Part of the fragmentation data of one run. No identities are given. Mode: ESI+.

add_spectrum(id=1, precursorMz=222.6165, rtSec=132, data=[(84.026, 478), (84.061, 343), (84.941, 87), (85.064, 85), (86.077, 163), (98.938, 96), (100.000, 113), (107.032, 115), (122.080, 80), (125.947, 98), (128.094, 96), (129.086, 145), (130.033, 417), (134.923, 137), (141.941, 78), (147.059, 85), (154.930, 96), (159.956, 154), (168.898, 85), (173.115, 999), (184.089, 96), (193.048, 119), (201.113, 156), (207.022, 126), (207.098, 100), (208.999, 89), (209.027, 87), (216.040, 89)])

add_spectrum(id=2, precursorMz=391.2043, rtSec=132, data=[(81.015, 98), (86.041, 231), (86.077, 383), (96.026, 99), (110.054, 118), (116.054, 158), (120.064, 286), (129.052, 98), (129.086, 256), (150.077, 143), (159.081, 93), (164.093, 230), (182.103, 112), (184.089, 115), (189.073, 499), (212.117, 336), (229.138, 93), (230.131, 999), (231.128, 205), (231.159, 101), (263.176, 95), (293.180, 97), (307.159, 264), (309.173, 481), (310.176, 104), (355.178, 229), (357.195, 110), (375.210, 123)])

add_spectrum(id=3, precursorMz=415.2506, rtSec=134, data=[(84.026, 191), (84.062, 290), (86.078, 747), (110.052, 254), (115.072, 206), (129.085, 633), (136.053, 158), (141.051, 142), (141.088, 155), (155.065, 165), (164.024, 150), (169.087, 193), (171.060, 351), (173.079, 140), (181.091, 267), (183.107, 137), (183.135, 168), (185.151, 188), (186.112, 150), (187.097, 198), (194.102, 142), (195.070, 224), (203.095, 999), (204.090, 224), (205.098, 191), (235.104, 158), (254.112, 137), (383.160, 163)])

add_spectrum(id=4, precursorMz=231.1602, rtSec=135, data=[(84.025, 303), (84.061, 117), (86.078, 974), (87.081, 116), (98.043, 38), (110.054, 57), (116.054, 999), (118.068, 36)])

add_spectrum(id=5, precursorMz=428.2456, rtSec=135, data=[(84.025, 85), (84.061, 128), (86.077, 251), (110.053, 79), (114.051, 66), (115.071, 35), (120.064, 52), (127.070, 33), (129.087, 61), (130.035, 197), (131.036, 33), (132.087, 30), (141.090, 35), (147.061, 732), (157.120, 184), (188.074, 32), (199.091, 36), (200.125, 34), (227.090, 83), (228.096, 56), (244.120, 999), (245.124, 126), (246.124, 38)])

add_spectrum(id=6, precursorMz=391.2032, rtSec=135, data=[(84.061, 78), (86.040, 116), (86.079, 71), (110.055, 74), (115.070, 45), (116.054, 86), (120.063, 112), (128.091, 48), (129.085, 153), (140.088, 52), (164.094, 121), (189.076, 113), (195.105, 49), (196.125, 65), (212.115, 178), (213.124, 61), (229.144, 45), (230.128, 999), (231.133, 107), (242.094, 93), (248.142, 108), (263.167, 85), (307.157, 191), (309.174, 206), (339.178, 69), (355.181, 185), (357.198, 54), (373.193, 48)])

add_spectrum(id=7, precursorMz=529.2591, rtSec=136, data=[(84.026, 282), (84.061, 999), (86.042, 517), (101.054, 302), (102.036, 285), (110.053, 890), (112.070, 246), (115.069, 341), (127.071, 549), (129.087, 649), (138.050, 263), (143.066, 593), (147.063, 224), (148.066, 208), (155.066, 626), (156.070, 365), (159.069, 180), (171.063, 241), (173.116, 332), (187.056, 524), (187.095, 988), (189.077, 258), (197.092, 237), (198.113, 252), (223.137, 200), (244.117, 384), (268.123, 241), (331.156, 211)])

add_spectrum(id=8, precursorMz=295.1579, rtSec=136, data=[(84.025, 315), (84.062, 325), (86.042, 163), (86.078, 999), (99.048, 107), (102.040, 186), (110.054, 805), (112.070, 441), (120.064, 863), (123.027, 118), (126.040, 115), (129.086, 438), (130.048, 113), (130.071, 104), (131.032, 131), (136.061, 354), (138.051, 104), (157.103, 108), (165.041, 269), (166.074, 133), (167.077, 128), (169.121, 108), (193.122, 121), (231.104, 113), (232.129, 107), (264.127, 128), (265.155, 104), (266.155, 115)])

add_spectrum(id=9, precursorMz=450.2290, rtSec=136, data=[(84.025, 209), (84.062, 288), (86.040, 208), (86.078, 100), (110.054, 320), (114.053, 85), (127.071, 161), (129.087, 509), (130.031, 93), (130.091, 117), (132.086, 88), (136.060, 85), (143.068, 125), (155.070, 143), (156.064, 82), (159.060, 89), (167.067, 124), (171.065, 271), (175.110, 104), (186.113, 98), (187.094, 89), (205.085, 88), (229.140, 123), (256.085, 82), (322.165, 333), (364.174, 91), (405.210, 109), (450.228, 999)])

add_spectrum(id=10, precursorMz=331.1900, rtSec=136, data=[(84.024, 621), (84.061, 932), (86.042, 121), (86.078, 999), (95.042, 137), (102.038, 235), (110.054, 750), (112.070, 144), (113.057, 127), (115.071, 178), (116.054, 291), (120.064, 224), (127.072, 223), (129.086, 722), (130.081, 120), (136.059, 117), (139.074, 146), (152.054, 233), (155.065, 191), (165.052, 148), (169.086, 188), (173.077, 447), (175.103, 254), (176.102, 202), (198.060, 208), (205.070, 132), (217.105, 132), (226.112, 146)])

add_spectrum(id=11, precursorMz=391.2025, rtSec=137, data=[(84.026, 115), (84.061, 222), (86.040, 103), (86.078, 155), (110.055, 336), (116.054, 78), (120.064, 55), (129.087, 108), (130.033, 62), (132.088, 52), (136.060, 57), (155.070, 55), (157.093, 61), (164.095, 148), (167.069, 72), (189.073, 61), (198.104, 56), (212.117, 158), (229.148, 53), (230.128, 999), (231.134, 102), (242.094, 68), (307.157, 168), (308.160, 85), (309.174, 184), (337.171, 76), (355.179, 271), (357.199, 59)])

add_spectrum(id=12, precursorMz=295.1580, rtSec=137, data=[(84.025, 167), (84.062, 433), (85.010, 64), (86.078, 999), (107.032, 80), (110.054, 541), (112.070, 154), (115.071, 131), (119.031, 90), (120.065, 612), (121.066, 87), (121.987, 62), (123.028, 168), (129.088, 201), (136.059, 335), (137.063, 83), (156.064, 121), (158.084, 85), (165.041, 185), (166.074, 85), (175.105, 155), (185.088, 100), (205.135, 63), (231.107, 69), (235.114, 99), (249.134, 85), (255.063, 64), (263.091, 68)])

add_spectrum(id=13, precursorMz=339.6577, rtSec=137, data=[(84.025, 77), (84.061, 144), (86.041, 354), (86.077, 119), (110.054, 361), (112.071, 99), (116.055, 86), (120.065, 999), (129.087, 252), (130.034, 95), (136.061, 83), (143.069, 70), (147.062, 82), (155.077, 96), (158.077, 72), (159.064, 91), (175.105, 265), (177.089, 544), (227.092, 100), (244.117, 99), (249.087, 67), (266.116, 211), (287.124, 67), (288.105, 65), (304.157, 68), (305.126, 69), (323.137, 155), (326.137, 112)])

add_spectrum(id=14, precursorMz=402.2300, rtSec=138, data=[(84.025, 194), (84.062, 350), (86.040, 167), (86.078, 689), (87.037, 98), (102.036, 145), (110.053, 450), (112.069, 109), (115.070, 89), (116.054, 94), (127.072, 126), (129.086, 979), (130.089, 135), (133.045, 999), (136.061, 119), (141.050, 107), (143.103, 177), (155.067, 245), (157.084, 218), (169.087, 88), (171.065, 121), (171.100, 379), (187.095, 96), (215.096, 91), (227.104, 74), (232.117, 92), (235.110, 76), (357.167, 91)])

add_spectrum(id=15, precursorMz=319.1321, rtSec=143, data=[(80.031, 59), (84.027, 53), (84.061, 240), (86.077, 263), (95.043, 39), (102.038, 41), (110.055, 412), (111.059, 56), (112.069, 92), (120.064, 347), (122.044, 999), (123.047, 44), (129.086, 270), (136.062, 48), (147.099, 47), (156.062, 271), (159.078, 39), (172.075, 71), (173.114, 46), (214.088, 142), (216.106, 42), (223.098, 41), (231.113, 468), (232.112, 52), (244.151, 39), (273.127, 63), (277.120, 186), (278.121, 41)])

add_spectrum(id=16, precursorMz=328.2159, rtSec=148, data=[(84.025, 44), (84.062, 145), (86.077, 999), (87.081, 53), (104.035, 31), (110.053, 68), (116.054, 758), (120.065, 434), (129.086, 113), (130.051, 48), (136.063, 35), (170.047, 31), (175.077, 33), (183.137, 99), (185.152, 387), (186.156, 51), (213.147, 32), (215.126, 72), (229.147, 91), (244.157, 77)])

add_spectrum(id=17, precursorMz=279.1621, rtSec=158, data=[(86.077, 403), (91.036, 33), (103.038, 62), (107.032, 35), (120.065, 999), (121.067, 76), (136.060, 105)])

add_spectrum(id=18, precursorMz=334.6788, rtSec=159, data=[(86.077, 298), (88.020, 69), (115.071, 37), (120.065, 44), (125.055, 52), (141.086, 139), (142.071, 39), (156.089, 240), (166.073, 95), (167.068, 334), (173.115, 45), (183.100, 66), (183.136, 75), (184.096, 202), (195.065, 117), (201.112, 999), (202.115, 78), (212.092, 544), (213.074, 53), (213.093, 36), (229.108, 45), (229.145, 559), (230.147, 70), (239.130, 43), (264.126, 75), (267.122, 48), (309.136, 121), (326.165, 51)])

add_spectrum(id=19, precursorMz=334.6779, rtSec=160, data=[(86.077, 308), (87.080, 38), (88.020, 51), (110.055, 39), (120.066, 53), (125.055, 82), (141.089, 135), (143.103, 150), (156.088, 234), (166.072, 116), (167.070, 228), (168.073, 44), (177.089, 36), (183.102, 85), (183.137, 69), (184.095, 262), (195.064, 139), (201.112, 999), (202.116, 54), (212.091, 529), (229.108, 80), (229.144, 565), (230.148, 47), (239.132, 54), (264.127, 47), (267.127, 45), (309.137, 189), (326.164, 48)])

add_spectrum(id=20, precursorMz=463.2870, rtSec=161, data=[(84.025, 382), (84.063, 187), (86.077, 660), (87.080, 137), (102.036, 138), (110.054, 236), (118.070, 392), (129.087, 522), (130.090, 151), (157.082, 276), (166.072, 130), (183.138, 153), (197.114, 153), (198.113, 292), (205.092, 259), (223.146, 169), (226.108, 867), (229.143, 999), (230.146, 148), (231.159, 144), (251.142, 201), (263.131, 150), (264.133, 193), (339.196, 552), (340.207, 144), (361.198, 125), (453.277, 170), (461.267, 135)])

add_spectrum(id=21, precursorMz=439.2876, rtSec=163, data=[(86.077, 301), (98.043, 64), (116.054, 237), (120.065, 39), (126.039, 30), (183.136, 999), (184.140, 92), (211.133, 682), (212.134, 112), (229.145, 314), (230.150, 45), (324.221, 100), (326.200, 151), (439.286, 31)])

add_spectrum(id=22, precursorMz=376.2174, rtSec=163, data=[(86.077, 365), (98.043, 64), (104.033, 50), (110.055, 93), (116.056, 82), (120.063, 746), (121.069, 83), (129.087, 52), (141.053, 49), (141.086, 35), (143.103, 44), (146.016, 44), (166.072, 90), (169.125, 65), (172.101, 43), (178.125, 39), (183.137, 386), (185.154, 131), (188.056, 85), (217.125, 132), (218.126, 51), (223.144, 119), (229.144, 999), (230.146, 69), (245.121, 99), (303.142, 37), (353.085, 34), (367.182, 38)])

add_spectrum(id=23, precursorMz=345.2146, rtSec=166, data=[(86.077, 266), (93.026, 37), (110.054, 827), (111.059, 44), (116.054, 282), (138.052, 53), (166.048, 102), (178.121, 173), (183.136, 64), (206.118, 101), (211.134, 51), (214.117, 61), (223.144, 675), (224.147, 60), (229.146, 308), (230.146, 50), (233.130, 41), (234.112, 111), (251.141, 999), (252.144, 96), (261.123, 58), (279.138, 44), (319.209, 38), (330.188, 36)])

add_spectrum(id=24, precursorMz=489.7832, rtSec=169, data=[(86.078, 233), (104.035, 55), (115.070, 90), (116.055, 50), (132.087, 57), (136.061, 66), (173.116, 566), (183.135, 68), (198.110, 108), (201.113, 133), (217.124, 68), (226.108, 430), (229.144, 999), (230.148, 80), (243.100, 105), (263.129, 103), (295.134, 50), (312.162, 90), (323.129, 81), (326.202, 748), (327.207, 106), (340.155, 652), (341.158, 155), (408.218, 80), (425.252, 173), (437.203, 53), (453.243, 285), (454.240, 67)])

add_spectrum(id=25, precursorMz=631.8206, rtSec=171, data=[(86.078, 104), (116.054, 74), (120.063, 75), (155.068, 91), (183.135, 98), (213.077, 92), (229.088, 46), (230.104, 999), (231.104, 96), (233.119, 243), (233.156, 66), (245.121, 66), (261.114, 253), (261.154, 69), (313.150, 51), (337.216, 184), (341.145, 69), (343.159, 64), (365.212, 136), (371.159, 118), (376.182, 111), (384.229, 55), (399.198, 97), (581.347, 65), (585.273, 70), (609.339, 114), (610.345, 50), (615.277, 47)])

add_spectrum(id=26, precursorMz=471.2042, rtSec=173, data=[(84.025, 182), (86.077, 346), (101.053, 77), (110.052, 115), (116.056, 103), (120.065, 440), (129.050, 304), (132.086, 85), (157.084, 154), (167.069, 126), (171.064, 397), (183.134, 90), (185.082, 153), (189.077, 271), (199.061, 87), (211.098, 68), (212.097, 121), (217.072, 331), (217.123, 152), (229.145, 999), (230.147, 114), (238.109, 65), (245.115, 71), (263.132, 70), (288.109, 95), (364.113, 174), (365.116, 77), (448.673, 92)])

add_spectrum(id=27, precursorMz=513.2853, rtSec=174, data=[(84.026, 62), (86.078, 37), (120.065, 112), (126.039, 45), (167.105, 38), (171.136, 287), (181.086, 32), (195.101, 48), (199.133, 83), (209.082, 45), (214.128, 34), (217.124, 91), (227.093, 51), (245.104, 999), (246.108, 106), (342.175, 271), (343.181, 54), (358.208, 69), (427.266, 110), (428.274, 43), (455.263, 286), (456.265, 67), (472.289, 139), (473.293, 64), (486.270, 64)])

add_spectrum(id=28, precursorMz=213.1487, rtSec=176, data=[(84.061, 134), (84.943, 47), (86.078, 548), (90.884, 60), (98.074, 35), (99.061, 45), (99.075, 40), (99.944, 32), (100.057, 120), (111.074, 32), (112.023, 35), (112.948, 37), (114.074, 199), (120.902, 40), (125.092, 47), (126.083, 52), (133.912, 38), (139.045, 67), (140.129, 999), (154.062, 47), (155.140, 42), (158.019, 36), (168.124, 189), (169.135, 49), (170.070, 47), (185.137, 34), (211.138, 61), (213.147, 161)])

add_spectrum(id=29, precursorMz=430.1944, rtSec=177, data=[(84.026, 73), (86.077, 194), (104.033, 64), (112.006, 45), (116.056, 58), (120.062, 59), (129.046, 44), (136.061, 87), (199.096, 43), (251.120, 75), (261.121, 67), (270.133, 89), (284.124, 55), (288.151, 45), (310.152, 269), (311.154, 49), (316.133, 189), (317.138, 49), (330.130, 132), (365.665, 46), (366.171, 61), (375.103, 58), (380.660, 999), (381.161, 556), (381.662, 79), (393.118, 51), (424.192, 46), (430.197, 253)])

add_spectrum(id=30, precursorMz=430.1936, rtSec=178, data=[(84.026, 48), (86.077, 61), (102.038, 66), (110.054, 99), (127.072, 82), (136.060, 64), (188.058, 112), (213.076, 51), (227.163, 50), (260.795, 52), (280.163, 48), (287.148, 58), (299.132, 74), (302.136, 66), (310.150, 319), (316.137, 224), (325.120, 50), (330.131, 124), (365.182, 54), (365.665, 59), (371.651, 108), (380.167, 57), (380.658, 999), (381.161, 690), (407.189, 99), (407.699, 52), (423.187, 109), (430.190, 462)])

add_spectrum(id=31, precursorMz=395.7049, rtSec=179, data=[(86.077, 174), (120.064, 720), (121.068, 195), (130.047, 127), (136.059, 999), (137.064, 166), (155.066, 695), (166.047, 161), (172.099, 190), (195.017, 205), (199.166, 294), (217.124, 567), (229.145, 448), (231.092, 138), (233.118, 367), (234.124, 185), (239.115, 221), (245.117, 432), (261.113, 536), (267.130, 148), (277.108, 164), (282.133, 159), (291.139, 143), (302.081, 226), (302.140, 174), (310.003, 164), (318.137, 166), (343.179, 193)])

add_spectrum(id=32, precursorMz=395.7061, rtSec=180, data=[(84.062, 146), (86.079, 344), (87.083, 123), (119.032, 130), (120.065, 622), (127.073, 144), (136.060, 383), (155.070, 407), (170.038, 153), (183.135, 118), (187.095, 170), (200.172, 118), (208.137, 121), (217.123, 448), (229.143, 572), (233.118, 174), (245.118, 999), (258.127, 160), (261.116, 767), (284.135, 193), (290.139, 158), (302.149, 125), (303.139, 128), (318.138, 167), (334.142, 137), (341.094, 202), (368.172, 128), (380.675, 118)])

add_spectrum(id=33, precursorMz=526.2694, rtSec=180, data=[(116.055, 148), (120.063, 142), (127.071, 176), (155.069, 288), (171.136, 169), (185.154, 82), (217.127, 115), (218.127, 79), (229.144, 999), (230.146, 122), (234.116, 70), (245.117, 142), (263.128, 69), (302.138, 145), (342.175, 87), (343.158, 183), (344.166, 91), (353.144, 88), (371.152, 138), (376.686, 150), (379.179, 73), (383.225, 75), (389.170, 75), (399.204, 131), (400.197, 145), (425.208, 275), (425.712, 77), (426.720, 105)])

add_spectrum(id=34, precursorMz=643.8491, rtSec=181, data=[(86.077, 457), (116.054, 104), (120.065, 139), (155.070, 62), (173.120, 82), (199.097, 145), (213.113, 140), (214.117, 68), (226.106, 107), (227.093, 371), (229.109, 88), (247.119, 110), (279.161, 136), (289.145, 72), (326.167, 91), (342.173, 95), (343.183, 61), (344.176, 999), (345.179, 113), (386.192, 61), (408.224, 66), (455.267, 369), (472.237, 78), (472.289, 86), (555.325, 75), (579.302, 64), (583.326, 591), (584.325, 248)])

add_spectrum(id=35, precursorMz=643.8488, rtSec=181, data=[(86.078, 254), (101.053, 126), (110.055, 43), (120.064, 131), (129.086, 47), (199.095, 170), (213.112, 93), (227.093, 472), (229.110, 190), (245.104, 49), (247.118, 96), (279.160, 97), (306.137, 53), (307.155, 169), (326.165, 96), (340.157, 49), (342.175, 179), (343.181, 105), (344.176, 999), (345.183, 122), (427.271, 67), (454.218, 53), (455.263, 226), (456.270, 71), (472.288, 65), (583.323, 555), (584.328, 140), (585.321, 60)])

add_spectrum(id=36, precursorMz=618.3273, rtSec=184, data=[(86.078, 576), (120.064, 218), (121.067, 110), (129.084, 103), (136.061, 762), (137.063, 124), (185.152, 999), (213.148, 825), (216.134, 118), (217.121, 242), (230.052, 107), (230.101, 479), (233.118, 131), (241.072, 111), (245.121, 218), (246.120, 111), (277.151, 155), (341.191, 105), (348.145, 120), (365.211, 165), (430.713, 418), (431.216, 145), (477.987, 162), (512.249, 355), (512.750, 234), (539.731, 107), (540.001, 798), (616.312, 651)])

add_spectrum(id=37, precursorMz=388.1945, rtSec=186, data=[(120.063, 270), (166.073, 188), (169.117, 163), (171.136, 999), (273.086, 121), (288.131, 133), (297.135, 301), (300.088, 167), (306.137, 108), (311.134, 214), (318.102, 143), (320.136, 154), (345.660, 105), (346.165, 182), (346.669, 270), (347.175, 235), (354.682, 137), (357.163, 102), (359.658, 185), (361.661, 537), (362.161, 146), (368.668, 282), (369.160, 209), (369.663, 112), (370.668, 113), (375.657, 170), (384.656, 423)])

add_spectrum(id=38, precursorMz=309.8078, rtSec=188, data=[(84.063, 102), (84.891, 118), (86.078, 999), (107.032, 111), (111.047, 128), (119.032, 239), (128.967, 102), (136.061, 878), (180.045, 104), (186.050, 104), (197.028, 118), (216.085, 125), (242.071, 163), (249.165, 121), (255.078, 140), (264.107, 173), (265.094, 114), (266.096, 130), (268.096, 159), (269.101, 137), (276.934, 104), (277.111, 282), (283.070, 121), (285.077, 189)])

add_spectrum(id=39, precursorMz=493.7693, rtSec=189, data=[(100.060, 193), (116.054, 843), (117.059, 427), (120.068, 164), (136.061, 999), (155.067, 400), (183.132, 320), (211.130, 290), (217.123, 596), (229.142, 486), (235.133, 634), (240.156, 204), (245.124, 626), (246.117, 274), (252.123, 497), (261.156, 204), (263.142, 226), (286.175, 188), (325.901, 185), (337.217, 637), (360.196, 228), (365.212, 889), (366.212, 183), (378.707, 226), (380.136, 188), (399.194, 210), (426.673, 175), (471.271, 183)])

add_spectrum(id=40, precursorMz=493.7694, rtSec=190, data=[(86.077, 430), (116.055, 999), (120.062, 270), (136.063, 463), (155.070, 161), (156.073, 142), (171.134, 157), (172.100, 111), (183.133, 414), (187.097, 113), (208.062, 115), (214.998, 113), (217.125, 243), (218.122, 126), (235.134, 258), (237.069, 119), (241.166, 109), (266.110, 111), (285.183, 136), (337.210, 292), (360.183, 134), (365.212, 389), (386.466, 115), (399.201, 220), (400.204, 171), (426.151, 119), (480.275, 278), (484.286, 111)])

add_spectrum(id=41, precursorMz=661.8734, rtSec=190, data=[(86.077, 264), (101.050, 160), (110.054, 105), (120.062, 205), (126.036, 107), (129.085, 126), (136.060, 131), (171.099, 165), (181.086, 206), (201.109, 138), (230.103, 141), (244.121, 251), (245.053, 119), (245.103, 999), (246.103, 236), (276.103, 105), (284.148, 118), (298.167, 135), (355.165, 133), (424.199, 106), (435.243, 103), (437.194, 110), (445.183, 106), (455.264, 126), (493.799, 101), (496.313, 264), (583.322, 110), (584.329, 162)])

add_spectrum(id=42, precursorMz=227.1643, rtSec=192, data=[(79.034, 50), (85.019, 48), (86.078, 999), (95.055, 45), (98.040, 106), (98.076, 60), (98.947, 44), (101.009, 55), (112.074, 68), (112.100, 57), (114.074, 390), (115.071, 47), (120.070, 57), (125.092, 47), (140.097, 60), (146.965, 69), (152.115, 60), (154.145, 275), (155.147, 47), (157.918, 48), (164.005, 49), (167.049, 54), (182.141, 359), (194.906, 49), (199.169, 48), (200.170, 87), (200.929, 53), (227.162, 115)])

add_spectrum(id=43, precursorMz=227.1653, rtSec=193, data=[(84.059, 31), (84.940, 173), (86.077, 999), (89.921, 49), (90.958, 35), (98.081, 105), (113.020, 34), (114.073, 216), (114.990, 32), (125.059, 35), (132.041, 40), (142.045, 30), (154.145, 530), (155.149, 50), (155.911, 55), (163.114, 38), (164.079, 31), (164.127, 35), (177.968, 30), (182.135, 101), (199.172, 36), (200.167, 44), (211.071, 49), (212.110, 36), (227.164, 120)])

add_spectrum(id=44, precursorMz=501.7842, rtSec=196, data=[(86.075, 262), (120.064, 97), (129.089, 254), (136.061, 639), (137.067, 97), (155.069, 347), (183.137, 245), (185.153, 495), (213.150, 579), (217.120, 231), (229.145, 999), (230.150, 214), (233.119, 138), (245.118, 165), (252.133, 116), (261.111, 135), (262.120, 102), (284.140, 93), (286.168, 407), (297.107, 86), (302.146, 108), (380.198, 99), (383.229, 360), (384.228, 278), (388.208, 115), (408.182, 90), (421.199, 88), (475.197, 118)])

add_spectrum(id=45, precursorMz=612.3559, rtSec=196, data=[(84.062, 266), (86.078, 202), (120.064, 157), (121.068, 166), (171.136, 290), (189.074, 163), (195.103, 200), (199.098, 418), (199.132, 898), (200.098, 178), (200.138, 147), (212.122, 170), (228.099, 190), (229.151, 161), (245.104, 999), (247.116, 208), (295.177, 206), (296.187, 260), (298.210, 174), (332.179, 141), (342.176, 290), (344.177, 680), (345.174, 208), (455.262, 248), (472.284, 137), (506.720, 131), (555.332, 327), (583.321, 563)])

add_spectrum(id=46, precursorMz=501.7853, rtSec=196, data=[(86.078, 484), (120.065, 181), (127.070, 132), (129.085, 202), (136.061, 539), (155.066, 467), (183.137, 257), (185.154, 871), (186.157, 136), (211.132, 198), (213.147, 315), (214.149, 105), (217.123, 651), (218.125, 145), (229.146, 999), (233.124, 124), (240.165, 108), (245.117, 432), (261.116, 190), (286.169, 514), (302.142, 112), (303.196, 108), (325.011, 109), (337.222, 173), (376.212, 105), (383.223, 385), (384.226, 249), (399.197, 164)])

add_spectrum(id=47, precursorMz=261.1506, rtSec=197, data=[(86.077, 163), (105.054, 47), (113.016, 55), (114.072, 33), (120.065, 999), (121.068, 64), (129.055, 36), (146.081, 43), (148.057, 42), (170.086, 31), (188.134, 206), (216.084, 45), (216.132, 42)])

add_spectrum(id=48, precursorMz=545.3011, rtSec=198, data=[(84.061, 208), (86.076, 259), (116.054, 166), (120.064, 190), (127.071, 181), (155.062, 156), (173.116, 513), (183.137, 151), (201.110, 914), (211.098, 183), (211.146, 147), (217.119, 142), (229.146, 708), (230.142, 159), (233.116, 173), (235.133, 420), (245.120, 190), (253.157, 142), (257.186, 149), (263.138, 227), (284.137, 151), (286.170, 577), (302.139, 149), (337.226, 178), (383.222, 999), (384.224, 286), (409.183, 190), (530.290, 310)])

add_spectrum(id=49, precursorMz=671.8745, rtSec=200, data=[(86.076, 458), (129.052, 255), (133.072, 156), (136.062, 401), (169.119, 810), (195.100, 206), (197.117, 999), (198.120, 167), (215.126, 198), (229.144, 211), (230.110, 173), (278.156, 181), (279.113, 244), (296.190, 562), (327.156, 159), (341.174, 165), (367.260, 335), (376.196, 178), (395.259, 637), (410.237, 167), (413.927, 184), (473.270, 159), (482.266, 203), (574.810, 156), (595.873, 173), (661.308, 170), (668.291, 154), (671.884, 252)])

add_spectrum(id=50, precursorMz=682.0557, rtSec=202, data=[(84.062, 213), (86.078, 224), (102.036, 168), (120.063, 266), (129.086, 126), (173.098, 121), (197.121, 208), (201.119, 141), (226.111, 119), (263.125, 126), (296.186, 269), (336.115, 114), (340.158, 219), (355.038, 128), (360.185, 999), (361.191, 298), (362.191, 240), (395.264, 119), (445.233, 107), (453.242, 137), (478.298, 107), (502.749, 123), (527.290, 110), (537.304, 108), (545.797, 229), (567.325, 135), (625.338, 132), (653.372, 139)])

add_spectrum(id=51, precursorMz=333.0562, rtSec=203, data=[(92.032, 118), (110.054, 56), (127.035, 80), (130.049, 309), (147.074, 79), (155.998, 97), (159.101, 65), (176.002, 60), (179.999, 125), (198.094, 92), (200.998, 77), (211.106, 71), (226.134, 90), (230.040, 95), (260.967, 62), (270.047, 52), (303.020, 71), (312.897, 39), (314.077, 47), (317.100, 86), (322.999, 69), (331.219, 95), (333.054, 999)])

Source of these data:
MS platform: maXis
Run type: medium control
Method: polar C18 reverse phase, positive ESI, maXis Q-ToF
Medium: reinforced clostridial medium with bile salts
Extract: methanol
Strain: Lactobacillus gasseri EX336960VC15
Time: 72 h anaerobic incubation
Project: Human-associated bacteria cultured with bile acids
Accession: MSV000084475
